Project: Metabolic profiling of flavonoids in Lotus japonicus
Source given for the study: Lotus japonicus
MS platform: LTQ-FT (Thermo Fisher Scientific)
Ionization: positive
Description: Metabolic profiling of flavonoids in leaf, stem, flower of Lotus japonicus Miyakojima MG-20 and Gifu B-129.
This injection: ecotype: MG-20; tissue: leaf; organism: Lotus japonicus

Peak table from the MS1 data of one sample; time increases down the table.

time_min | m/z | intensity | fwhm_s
11.74 | 210.0606 | 1.1e4 | 6
11.77 | 308.0210 | 1.6e4 | 8
11.77 | 450.9701 | 9.2e3 | 69
11.79 | 376.0377 | 1.8e4 | 12
11.79 | 647.0746 | 7.7e3 | 12
11.86 | 616.0380 | 1.2e4 | 51
11.95 | 249.2058 | 1.3e4 | 23
11.99 | 309.9974 | 9.9e3 | 17
12.01 | 308.0003 | 9.9e3 | 7
12.02 | 376.0378 | 1.6e4 | 25
12.02 | 1118.7201 | 6.6e3 | 68
12.14 | 367.1345 | 9.4e3 | 9
12.21 | 249.2058 | 1.1e4 | 16
12.21 | 309.9974 | 1.0e4 | 15
12.23 | 352.1171 | 2.0e4 | 10
12.23 | 235.1803 | 1.1e4 | 20
12.27 | 249.2058 | 1.2e4 | 12
12.27 | 271.1877 | 9.1e3 | 31
12.38 | 308.0004 | 9.6e3 | 13
12.38 | 323.1095 | 9.5e3 | 10
12.38 | 332.1336 | 7.7e3 | 9
12.44 | 271.1877 | 9.4e3 | 15
12.47 | 344.0884 | 8.4e3 | 8
12.53 | 308.0003 | 1.1e4 | 11
12.55 | 249.2058 | 1.1e4 | 25
12.55 | 681.1525 | 9.5e3 | 15
12.58 | 323.1098 | 2.2e4 | 17
12.58 | 644.2091 | 8.4e3 | 14
12.60 | 333.0599 | 6.8e3 | 6
12.63 | 235.1802 | 1.0e4 | 15
12.74 | 271.1878 | 6.9e3 | 19
12.81 | 308.0004 | 1.2e4 | 9
12.83 | 344.0884 | 9.0e3 | 31
12.83 | 817.2211 | 7.1e3 | 14
12.84 | 507.1064 | 1.4e4 | 17
12.84 | 523.0788 | 7.5e3 | 13
12.86 | 696.1172 | 7.7e3 | 10
12.88 | 667.1633 | 6.8e3 | 12
12.89 | 321.6033 | 1.5e4 | 8
12.89 | 469.1595 | 1.2e4 | 8
12.89 | 964.3040 | 9.4e3 | 7
12.89 | 323.1043 | 9.4e3 | 10
12.89 | 1002.2506 | 8.2e3 | 7
12.89 | 741.1727 | 7.2e3 | 10
12.91 | 697.1250 | 1.9e4 | 11
12.91 | 333.0603 | 1.3e4 | 14
12.91 | 249.2057 | 1.0e4 | 4
12.91 | 1018.2220 | 8.2e3 | 9
12.91 | 665.1870 | 7.0e3 | 14
12.91 | 321.6005 | 7.0e3 | 7
12.93 | 705.1188 | 1.6e4 | 9
12.93 | 1139.6493 | 1.2e4 | 51
12.93 | 707.1156 | 9.1e3 | 9
12.93 | 988.2627 | 7.5e3 | 10
12.94 | 480.1134 | 2.0e4 | 12
12.96 | 309.9975 | 1.2e4 | 15
12.96 | 349.0326 | 1.1e4 | 14
12.98 | 249.2058 | 1.2e4 | 5
12.99 | 380.0320 | 6.8e3 | 53
13.01 | 235.1802 | 1.2e4 | 24
13.05 | 271.1875 | 9.1e3 | 5
13.05 | 570.1528 | 7.1e3 | 33
13.06 | 308.0003 | 1.1e4 | 10
13.19 | 309.9974 | 1.1e4 | 9
13.19 | 235.1802 | 9.3e3 | 5
13.21 | 380.3005 | 2.1e4 | 13
13.22 | 609.2672 | 1.4e4 | 315
13.22 | 518.1048 | 9.4e3 | 11
13.22 | 1232.7873 | 8.6e3 | 10
13.22 | 1103.7002 | 7.2e3 | 50
13.24 | 839.4062 | 1.1e4 | 7
13.24 | 248.0615 | 9.5e3 | 11
13.26 | 496.1145 | 1.7e4 | 11
13.26 | 248.0627 | 6.8e3 | 12
13.28 | 367.1346 | 1.1e4 | 8
13.30 | 235.1803 | 1.2e4 | 7
13.30 | 309.9974 | 1.1e4 | 7
13.30 | 579.0976 | 8.0e3 | 10
13.32 | 249.2058 | 1.3e4 | 21
13.32 | 308.0004 | 1.2e4 | 18
13.39 | 271.1877 | 7.4e3 | 25
13.39 | 349.1103 | 7.3e3 | 6
13.41 | 249.2058 | 1.2e4 | 7
13.44 | 235.1803 | 1.2e4 | 10
13.48 | 570.1529 | 9.1e3 | 10
13.50 | 321.0394 | 7.3e3 | 15
13.50 | 335.0284 | 6.9e3 | 15
13.52 | 818.9809 | 1.7e4 | 27
13.52 | 308.0003 | 1.3e4 | 7
13.53 | 483.0654 | 2.4e4 | 14
13.53 | 376.0379 | 1.8e4 | 87
13.53 | 235.1803 | 1.3e4 | 12
13.55 | 380.0319 | 6.3e3 | 32
13.57 | 309.9974 | 1.3e4 | 4
13.57 | 351.0007 | 1.0e4 | 15
13.59 | 349.9929 | 7.0e3 | 24
13.62 | 309.9975 | 1.2e4 | 19
13.66 | 249.2058 | 1.2e4 | 16
13.70 | 537.1422 | 8.1e3 | 36
13.72 | 532.1868 | 9.7e3 | 31
13.74 | 539.1578 | 7.6e3 | 16
13.76 | 362.0859 | 1.5e4 | 9
13.76 | 308.0003 | 1.0e4 | 10
13.77 | 376.0378 | 1.4e4 | 19
13.77 | 362.0853 | 1.4e4 | 7
13.85 | 249.2057 | 1.4e4 | 5
13.85 | 235.1803 | 1.2e4 | 42
13.87 | 308.0004 | 1.2e4 | 16
13.89 | 818.9809 | 2.3e4 | 11
13.89 | 380.3005 | 1.2e4 | 11
13.90 | 812.9893 | 1.5e4 | 12
13.92 | 271.1877 | 6.7e3 | 18
14.00 | 249.2058 | 1.3e4 | 16
14.06 | 271.1877 | 1.0e4 | 9
14.11 | 309.9975 | 9.9e3 | 18
14.15 | 376.0378 | 1.5e4 | 13
14.19 | 434.2019 | 8.6e3 | 7
14.25 | 249.2057 | 1.1e4 | 6
14.27 | 540.9464 | 8.3e3 | 76
14.31 | 308.0004 | 1.1e4 | 22
14.33 | 376.0378 | 1.6e4 | 26
14.35 | 309.9974 | 1.0e4 | 13
14.38 | 666.2443 | 7.2e3 | 13
14.44 | 249.2058 | 1.2e4 | 15
14.47 | 309.9974 | 1.2e4 | 32
14.50 | 271.1877 | 1.1e4 | 28
14.50 | 308.0002 | 9.3e3 | 4
14.52 | 269.1070 | 1.4e4 | 4
14.53 | 633.1675 | 7.3e3 | 6
14.55 | 619.1527 | 6.8e3 | 6
14.57 | 589.1196 | 9.2e3 | 7
14.60 | 916.3138 | 6.5e3 | 11
14.64 | 308.0003 | 1.1e4 | 12
14.67 | 666.2445 | 6.8e3 | 8
14.76 | 235.1803 | 1.1e4 | 23
14.89 | 308.0004 | 1.2e4 | 10
14.91 | 496.1228 | 1.4e4 | 12
14.93 | 271.1877 | 1.2e4 | 24
14.93 | 321.0982 | 8.0e3 | 9
14.95 | 376.0378 | 1.6e4 | 35
14.95 | 308.0003 | 1.2e4 | 10
14.98 | 271.1877 | 1.2e4 | 8
15.07 | 321.5998 | 8.3e3 | 9
15.16 | 308.0004 | 1.3e4 | 22
15.16 | 321.0943 | 1.1e4 | 6
15.16 | 271.1877 | 1.1e4 | 12
15.16 | 322.0966 | 7.8e3 | 9
15.16 | 275.1098 | 6.4e3 | 6
15.18 | 447.1591 | 1.0e4 | 6
15.22 | 249.2058 | 1.4e4 | 43
15.25 | 321.6001 | 2.6e4 | 12
15.25 | 235.1803 | 1.2e4 | 32
15.27 | 309.9974 | 1.2e4 | 16
15.28 | 322.0962 | 1.1e4 | 10
15.30 | 405.2076 | 6.7e3 | 163
15.32 | 1281.3702 | 9.1e3 | 6
15.34 | 322.0965 | 1.9e4 | 5
15.34 | 679.1369 | 1.4e4 | 11
15.34 | 284.0982 | 1.4e4 | 6
15.34 | 320.5928 | 1.4e4 | 8
15.34 | 512.1475 | 1.4e4 | 10
15.34 | 213.7318 | 7.8e3 | 6
15.34 | 614.1008 | 7.2e3 | 7
15.35 | 249.2058 | 1.4e4 | 18
15.35 | 924.2804 | 8.1e3 | 8
15.37 | 309.9974 | 1.2e4 | 15
15.37 | 695.1091 | 1.1e4 | 11
15.39 | 284.0987 | 1.8e4 | 6
15.39 | 629.1118 | 1.5e4 | 6
15.39 | 892.3711 | 7.7e3 | 6
15.39 | 321.5963 | 6.9e3 | 6
15.39 | 387.0470 | 6.7e3 | 9
15.39 | 567.1902 | 6.5e3 | 9
15.42 | 383.1447 | 1.3e4 | 9
15.49 | 235.1803 | 1.1e4 | 16
15.59 | 376.0379 | 1.6e4 | 15
15.59 | 271.1878 | 1.2e4 | 35
15.63 | 235.1803 | 1.1e4 | 12
15.66 | 300.1051 | 6.3e3 | 8
15.68 | 308.0001 | 1.3e4 | 5
15.68 | 540.6119 | 1.0e4 | 237
15.70 | 299.0735 | 1.9e4 | 10
15.70 | 295.1497 | 8.3e3 | 8
15.72 | 575.1578 | 1.9e4 | 8
15.72 | 277.0916 | 9.3e3 | 8
15.88 | 812.9894 | 8.7e3 | 18
15.90 | 817.9876 | 6.5e3 | 32
15.92 | 376.0378 | 1.7e4 | 21
15.94 | 249.2058 | 1.4e4 | 44
15.94 | 308.0004 | 1.2e4 | 15
15.99 | 309.9974 | 1.2e4 | 22
15.99 | 295.1497 | 8.3e3 | 9
16.01 | 308.0004 | 1.1e4 | 14
16.01 | 300.1051 | 7.2e3 | 9
16.13 | 271.1877 | 1.4e4 | 40
16.19 | 376.0378 | 1.8e4 | 13
16.20 | 348.1287 | 1.1e4 | 10
16.20 | 353.0841 | 7.2e3 | 7
16.35 | 416.1409 | 7.0e3 | 11
16.37 | 249.2057 | 1.3e4 | 8
16.47 | 376.0379 | 1.8e4 | 24
16.47 | 235.1803 | 1.4e4 | 57
16.47 | 308.0004 | 1.3e4 | 23
16.48 | 249.2057 | 1.4e4 | 8
16.55 | 539.1825 | 1.1e4 | 9
16.55 | 304.6404 | 9.8e3 | 45
16.55 | 527.1729 | 8.1e3 | 9
16.55 | 402.6222 | 7.4e3 | 7
16.55 | 380.0320 | 7.0e3 | 203
16.57 | 398.6252 | 2.5e4 | 9
16.57 | 579.1705 | 1.5e4 | 12
16.57 | 249.2058 | 1.4e4 | 15
16.57 | 506.2027 | 6.7e3 | 7
16.57 | 257.0961 | 6.4e3 | 9
16.59 | 265.1391 | 2.1e4 | 8
16.61 | 495.2182 | 2.3e4 | 8
16.61 | 548.1296 | 1.9e4 | 11
16.61 | 526.1749 | 1.8e4 | 8
16.61 | 878.3673 | 7.7e3 | 12
16.61 | 522.1683 | 6.3e3 | 8
16.62 | 637.7443 | 2.1e4 | 9
16.62 | 309.9975 | 1.3e4 | 39
16.62 | 391.1407 | 1.1e4 | 11
16.68 | 818.9810 | 1.7e4 | 13
16.69 | 812.9896 | 1.6e4 | 11
16.84 | 249.2058 | 1.5e4 | 15
16.86 | 235.1803 | 1.3e4 | 20
16.90 | 376.0378 | 1.9e4 | 18
17.24 | 309.9974 | 1.3e4 | 21
17.31 | 376.0378 | 1.8e4 | 17
17.31 | 308.0003 | 1.3e4 | 10
17.33 | 309.9974 | 1.2e4 | 10
17.47 | 309.9974 | 1.2e4 | 4
17.50 | 249.2058 | 1.6e4 | 59
17.56 | 376.0378 | 2.1e4 | 50
17.61 | 271.1878 | 1.5e4 | 69
17.71 | 308.0004 | 1.3e4 | 47
17.71 | 380.0319 | 6.9e3 | 81
17.80 | 271.1877 | 1.6e4 | 17
17.87 | 235.1803 | 1.4e4 | 56
17.89 | 378.0349 | 2.0e4 | 164
17.93 | 309.9973 | 1.4e4 | 7
17.95 | 561.8390 | 8.7e3 | 391
17.99 | 309.9974 | 1.3e4 | 12
18.01 | 284.1101 | 7.5e3 | 4
18.04 | 279.1548 | 8.5e3 | 9
18.08 | 271.1877 | 1.5e4 | 9
18.15 | 308.0004 | 1.4e4 | 26
18.23 | 271.1878 | 1.3e4 | 18
18.28 | 311.0734 | 2.1e4 | 5
18.28 | 235.1803 | 1.4e4 | 25
18.28 | 249.2058 | 1.4e4 | 15
18.28 | 289.0916 | 6.6e3 | 8
18.30 | 599.1578 | 2.4e4 | 9
18.30 | 408.6389 | 6.1e3 | 8
18.31 | 277.1392 | 8.5e3 | 9
18.33 | 282.0946 | 8.6e3 | 13
18.43 | 309.9975 | 1.2e4 | 18
18.44 | 425.1916 | 8.5e3 | 11
18.44 | 405.2078 | 6.7e3 | 29
18.50 | 414.2848 | 9.5e3 | 15
18.56 | 235.1802 | 1.3e4 | 15
18.73 | 376.0379 | 1.9e4 | 34
18.77 | 439.1920 | 1.6e4 | 10
18.77 | 444.1473 | 1.1e4 | 12
18.77 | 540.9464 | 8.1e3 | 205
18.81 | 249.2060 | 1.4e4 | 9
18.92 | 249.2058 | 1.5e4 | 49
18.92 | 308.0004 | 1.2e4 | 23
18.97 | 380.0319 | 6.6e3 | 45
18.99 | 376.0378 | 1.9e4 | 18
18.99 | 235.1803 | 1.5e4 | 41
19.01 | 309.9974 | 1.4e4 | 20
19.01 | 282.0935 | 8.0e3 | 8
19.04 | 308.0004 | 1.5e4 | 21
19.08 | 1119.7234 | 8.0e3 | 150
19.08 | 405.2096 | 6.9e3 | 15
19.10 | 309.9974 | 1.4e4 | 6
19.11 | 298.0685 | 6.3e3 | 5
19.13 | 446.1630 | 1.7e4 | 11
19.13 | 671.1577 | 6.9e3 | 14
19.13 | 279.0857 | 6.8e3 | 9
19.14 | 441.2076 | 8.9e3 | 11
19.14 | 890.3670 | 7.9e3 | 19
19.16 | 536.2447 | 2.3e4 | 15
19.16 | 551.1728 | 1.6e4 | 11
19.16 | 309.9973 | 1.4e4 | 5
19.16 | 421.6206 | 1.3e4 | 11
19.16 | 270.6000 | 7.7e3 | 14
19.16 | 269.0951 | 6.8e3 | 6
19.18 | 547.1800 | 9.3e3 | 8
19.19 | 550.1747 | 2.4e4 | 12
19.19 | 563.1823 | 1.5e4 | 15
19.19 | 603.1703 | 1.2e4 | 17
19.19 | 543.1761 | 9.2e3 | 16
19.19 | 269.0962 | 8.4e3 | 11
19.19 | 408.6328 | 7.6e3 | 5
19.19 | 446.1236 | 7.6e3 | 16
19.19 | 260.1126 | 7.2e3 | 12
19.19 | 270.6013 | 6.9e3 | 15
19.21 | 667.7441 | 2.3e4 | 12
19.21 | 551.6744 | 1.0e4 | 9
19.21 | 530.2030 | 7.3e3 | 12
19.21 | 421.1239 | 6.8e3 | 14
19.21 | 422.1220 | 6.3e3 | 9
19.23 | 279.0861 | 1.2e4 | 11
19.23 | 298.0685 | 9.3e3 | 7
19.23 | 466.1296 | 9.0e3 | 18
19.23 | 422.6199 | 8.1e3 | 13
19.24 | 572.1293 | 1.9e4 | 16
19.24 | 309.9974 | 1.4e4 | 8
19.24 | 278.1425 | 1.0e4 | 7
19.24 | 354.0507 | 6.4e3 | 20
19.26 | 420.6222 | 1.9e4 | 14
19.29 | 304.6421 | 6.8e3 | 23
19.31 | 304.6404 | 1.0e4 | 265
19.31 | 1118.7201 | 1.0e4 | 260
19.32 | 355.1498 | 6.3e3 | 6
19.38 | 249.2058 | 1.4e4 | 20
19.38 | 606.2362 | 1.0e4 | 8
19.41 | 347.1311 | 2.0e4 | 11
19.43 | 342.1756 | 2.5e4 | 7
19.43 | 376.0378 | 2.3e4 | 34
19.43 | 235.1802 | 1.5e4 | 13
19.43 | 814.9867 | 1.4e4 | 27
19.43 | 309.9974 | 1.4e4 | 11
19.43 | 671.2726 | 7.6e3 | 7
19.43 | 818.9808 | 7.6e3 | 26
19.48 | 308.0004 | 1.4e4 | 20
19.56 | 249.2058 | 1.7e4 | 24
19.57 | 378.0349 | 2.1e4 | 74
19.57 | 271.1878 | 1.7e4 | 73
19.63 | 277.1371 | 1.2e4 | 9
19.63 | 1126.6850 | 7.2e3 | 125
19.65 | 517.1702 | 1.1e4 | 7
19.65 | 220.1178 | 9.1e3 | 8
19.66 | 501.2050 | 1.3e4 | 8
19.68 | 518.1940 | 1.9e4 | 5
19.68 | 388.6415 | 1.3e4 | 6
19.68 | 533.1425 | 8.4e3 | 6
19.69 | 309.9974 | 1.6e4 | 12
19.69 | 526.1805 | 9.5e3 | 4
19.69 | 603.1701 | 9.0e3 | 12
19.69 | 523.1869 | 7.7e3 | 7
19.69 | 298.0675 | 6.6e3 | 5
19.71 | 308.0004 | 1.5e4 | 11
19.73 | 278.1424 | 1.5e4 | 5
19.73 | 420.6155 | 6.1e3 | 9
19.74 | 547.1801 | 1.7e4 | 9
19.74 | 279.0860 | 1.3e4 | 23
19.74 | 298.0683 | 1.3e4 | 8
19.74 | 552.6742 | 1.1e4 | 18
19.74 | 405.2076 | 1.0e4 | 46
19.74 | 573.1368 | 8.3e3 | 12
19.74 | 417.1202 | 6.4e3 | 5
19.76 | 530.2028 | 1.9e4 | 17
19.76 | 408.6324 | 1.8e4 | 10
19.76 | 380.0319 | 7.8e3 | 63
19.77 | 269.3469 | 1.4e4 | 19
19.77 | 414.1367 | 1.3e4 | 9
19.77 | 422.1589 | 1.1e4 | 7
19.77 | 415.6274 | 9.0e3 | 12
19.77 | 583.1884 | 6.6e3 | 19
19.81 | 545.6737 | 1.8e4 | 19
19.81 | 259.6083 | 1.6e4 | 12
19.81 | 417.6249 | 1.1e4 | 15
19.81 | 545.1803 | 6.8e3 | 20
19.82 | 259.6095 | 2.2e4 | 12
19.82 | 270.6001 | 1.5e4 | 13
19.82 | 439.1919 | 1.2e4 | 9
19.82 | 208.3123 | 8.8e3 | 19
19.82 | 550.1642 | 7.3e3 | 20
19.84 | 298.0684 | 1.9e4 | 4
19.84 | 531.1969 | 1.5e4 | 9
19.84 | 269.3482 | 1.1e4 | 15
19.85 | 422.6199 | 2.5e4 | 20
19.85 | 552.1722 | 2.3e4 | 19
19.85 | 540.1875 | 1.2e4 | 13
19.85 | 802.2833 | 8.0e3 | 4
19.85 | 409.6410 | 7.4e3 | 13
19.85 | 273.0891 | 7.3e3 | 15
19.85 | 538.2059 | 6.7e3 | 14
19.85 | 208.3134 | 6.4e3 | 14
19.87 | 609.1141 | 9.2e3 | 20
19.87 | 542.1929 | 7.9e3 | 16
19.88 | 400.6501 | 1.1e4 | 15
19.88 | 420.6162 | 9.2e3 | 15
19.90 | 421.1240 | 2.1e4 | 10
19.90 | 811.9181 | 1.6e4 | 53
19.90 | 416.1263 | 1.2e4 | 15
19.90 | 622.1987 | 9.6e3 | 15
19.90 | 204.3191 | 9.5e3 | 18
19.90 | 291.0694 | 8.1e3 | 6
19.90 | 544.1794 | 7.7e3 | 17
19.91 | 408.6332 | 1.9e4 | 9
19.91 | 547.1801 | 1.4e4 | 10
19.91 | 259.6103 | 1.1e4 | 5
19.91 | 420.1222 | 9.1e3 | 14
19.91 | 204.3202 | 7.5e3 | 20
19.91 | 269.3445 | 7.0e3 | 18
